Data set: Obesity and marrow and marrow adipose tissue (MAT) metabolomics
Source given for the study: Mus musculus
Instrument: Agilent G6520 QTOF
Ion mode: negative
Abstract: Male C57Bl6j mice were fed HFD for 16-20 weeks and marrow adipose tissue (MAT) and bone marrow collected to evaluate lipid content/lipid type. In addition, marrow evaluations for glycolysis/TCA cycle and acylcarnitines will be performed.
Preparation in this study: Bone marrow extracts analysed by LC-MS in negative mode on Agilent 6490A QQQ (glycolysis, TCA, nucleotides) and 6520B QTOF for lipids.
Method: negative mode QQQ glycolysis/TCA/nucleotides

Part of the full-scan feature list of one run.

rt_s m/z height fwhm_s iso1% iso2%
1316 446.243 1.2e3 92 - -
1316 180.995 7.8e2 17 - -
1317 852.083 1.3e3 11 - -
1318 414.550 1.9e3 10 41 -
1318 472.532 1.5e3 10 44 -
1318 697.351 1.0e3 12 - -
1318 809.375 8.4e2 7 - -
1319 850.085 1.7e3 7 - -
1319 194.911 1.6e3 11 - -
1319 846.073 1.1e3 12 - -
1319 890.073 1.0e3 7 - -
1319 453.541 8.9e2 9 - -
1319 407.551 8.7e2 10 - -
1319 511.524 8.5e2 6 - -
1320 293.182 1.9e3 9 - -
1320 483.157 1.1e3 11 - -
1320 511.519 8.8e2 9 - -
1321 309.104 1.6e3 143 - -
1321 850.076 1.2e3 9 - -
1321 834.071 1.0e3 10 - -
1321 434.542 9.4e2 11 - -
1321 219.849 8.9e2 17 - -
1322 214.916 9.4e2 62 - -
1323 464.275 1.0e3 14 - -
1325 250.982 9.2e2 49 - -
1325 367.890 8.8e2 26 - -
1325 506.301 7.8e2 86 - -
1326 380.909 9.2e2 96 - -
1326 474.257 8.2e2 7 - -
1327 473.271 1.6e3 142 - -
1327 532.318 1.2e3 70 - -
1327 331.922 1.0e3 21 - -
1328 502.269 1.1e3 48 - -
1328 445.247 9.1e2 11 - -
1328 235.925 8.6e2 35 - -
1328 331.097 8.4e2 10 - -
1329 531.310 8.9e2 14 - -
1329 471.264 8.8e2 35 - -
1329 128.036 7.7e2 21 - -
1330 475.279 8.6e2 7 - -
1330 681.352 8.4e2 50 - -
1331 458.228 8.0e2 26 - -
1332 766.111 1.8e3 21 28 -
1332 343.997 1.3e3 31 - -
1332 491.273 1.1e3 20 - -
1333 474.265 9.7e2 9 - -
1333 435.289 9.4e2 14 - -
1335 382.552 1.2e3 19 - -
1336 194.912 1.1e3 31 - -
1336 291.101 8.3e2 7 - -
1337 504.299 1.8e3 101 - -
1337 499.282 1.2e3 63 - -
1337 119.017 9.6e2 44 - -
1337 270.900 7.7e2 8 - -
1338 348.881 9.9e2 49 - -
1338 188.983 9.2e2 21 - -
1339 331.103 8.6e2 9 - -
1340 194.908 1.4e3 32 - -
1340 663.349 1.1e3 33 - -
1340 331.109 9.1e2 8 - -
1341 212.932 1.2e3 48 - -
1341 261.059 1.1e3 53 - -
1341 253.019 1.0e3 31 - -
1342 435.290 8.9e2 5 - -
1342 341.035 8.7e2 102 - -
1343 219.845 8.8e2 13 - -
1343 238.981 8.2e2 5 - -
1343 276.051 7.8e2 21 - -
1343 289.099 7.7e2 20 - -
1344 442.867 1.2e3 10 35 -
1345 516.287 8.0e2 24 - -
1347 325.182 1.1e3 9 - -
1347 331.100 8.1e2 8 - -
1348 260.921 1.4e3 120 - -
1348 388.135 1.2e3 27 - -
1348 419.213 1.1e3 22 - -
1349 439.878 8.1e2 48 - -
1350 209.066 9.3e2 48 - -
1350 532.312 7.9e2 11 - -
1351 440.877 1.3e3 29 - -
1351 766.075 8.5e2 8 - -
1351 326.022 8.4e2 8 - -
1352 490.282 1.5e3 97 - -
1352 491.270 1.1e3 61 - -
1352 331.107 8.6e2 18 - -
1354 579.331 1.0e3 61 - -
1354 316.067 8.0e2 9 - -
1355 449.294 1.3e3 87 - -
1355 663.344 9.1e2 8 - -
1356 445.239 9.6e2 11 - -
1357 343.995 1.1e3 7 - -
1359 325.181 1.0e3 12 - -
1359 532.317 9.8e2 10 - -
1360 253.020 1.1e3 9 - -
1360 311.174 8.9e2 12 - -
1360 663.354 8.9e2 8 - -
1361 343.998 1.1e3 32 - -
1361 697.351 9.9e2 115 - -
1361 326.027 8.1e2 10 - -
1361 372.869 7.9e2 117 - -
1363 491.276 9.7e2 15 - -
1363 371.871 8.4e2 41 - -
1363 221.843 7.8e2 51 - -
1364 259.817 8.1e2 28 - -
1365 472.253 1.3e3 38 - -
1365 390.257 8.5e2 37 - -
1366 194.909 8.8e2 10 - -
1366 119.020 8.8e2 21 - -
1366 368.884 8.3e2 15 - -
1366 250.983 7.8e2 9 - -
1367 261.059 1.1e3 35 - -
1367 479.287 8.3e2 11 - -
1368 329.926 9.1e2 79 - -
1368 546.318 8.6e2 96 - -
1368 419.221 7.9e2 6 - -
1371 663.346 9.6e2 53 - -
1371 219.845 9.1e2 20 - -
1371 435.284 8.7e2 15 - -
1371 445.233 8.3e2 9 - -
1372 299.822 9.3e2 46 - -
1373 284.269 8.5e2 19 - -
1374 326.023 9.8e2 42 - -
1374 380.908 9.0e2 37 - -
1374 444.867 8.6e2 50 - -
1374 389.124 8.2e2 20 - -
1375 339.035 1.7e3 33 - -
1375 270.900 9.4e2 12 - -
1375 406.544 9.3e2 10 - -
1376 365.892 1.8e3 159 - -
1376 529.295 1.7e3 148 - -
1376 212.931 1.1e3 46 - -
1376 460.238 8.4e2 27 - -
1377 398.866 1.1e3 112 - -
1377 238.979 1.1e3 18 - -
1378 331.921 1.3e3 206 - -
1378 119.015 1.0e3 22 - -
1379 194.912 1.1e3 14 - -
1379 253.020 1.0e3 15 - -
1379 347.091 9.2e2 48 - -
1380 388.135 1.1e3 45 - -
1380 408.285 8.9e2 100 - -
1381 164.837 1.3e3 29 - -
1381 418.232 1.3e3 69 - -
1382 513.301 1.4e3 6 - -
1382 256.239 1.1e3 72 - -
1382 367.889 9.6e2 53 - -
1384 504.303 1.7e3 6 - -
1384 502.265 1.1e3 42 - -
1384 276.050 9.6e2 57 - -
1385 371.871 9.0e2 56 - -
1385 486.262 8.1e2 10 - -
1386 329.094 9.6e2 67 - -
1386 177.042 8.5e2 64 - -
1386 532.323 8.3e2 8 - -
1387 293.893 1.8e3 447 - -
1387 527.280 8.1e2 104 - -
1388 505.279 1.3e3 12 - -
1389 260.922 1.4e3 32 - -
1389 248.047 9.0e2 7 - -
1389 499.276 8.9e2 12 - -
1389 474.255 8.2e2 33 - -
1390 486.256 1.3e3 76 - -
1390 338.975 8.4e2 8 - -
1391 209.065 9.0e2 29 - -
1392 447.267 8.7e2 18 - -
1392 499.283 8.2e2 11 - -
1393 356.997 8.1e2 51 - -
1395 518.852 9.5e2 104 - -
1395 419.216 8.5e2 11 - -
1396 214.918 1.1e3 23 - -
1396 532.313 8.2e2 46 50 -
1397 233.061 1.1e3 21 - -
1398 389.122 7.8e2 29 - -
1399 297.824 1.1e3 26 - -
1400 331.104 9.2e2 24 - -
1401 290.909 1.8e3 188 - -
1401 329.926 1.0e3 22 - -
1401 439.877 8.7e2 29 - -
1401 491.275 8.7e2 14 - -
1402 472.251 1.0e3 107 - -
1402 445.247 7.9e2 13 - -
1403 477.268 1.3e3 47 - -
1404 248.046 1.1e3 23 - -
1405 637.339 9.5e2 17 - -
1405 499.278 9.3e2 29 - -
1405 194.909 8.9e2 12 - -
1405 456.834 8.8e2 71 - -
1405 430.837 8.1e2 74 - -
1406 367.891 9.8e2 35 - -
1408 390.260 8.2e2 6 - -
1408 579.332 8.0e2 56 - -
1409 250.981 8.7e2 25 - -
1410 505.283 1.2e3 55 - -
1413 338.975 1.0e3 8 - -
1414 502.274 8.3e2 6 - -
1414 485.270 8.1e2 65 - -
1415 343.997 8.1e2 48 - -
1415 329.928 8.0e2 10 - -
1416 329.096 1.2e3 18 - -
1416 517.281 1.1e3 27 - -
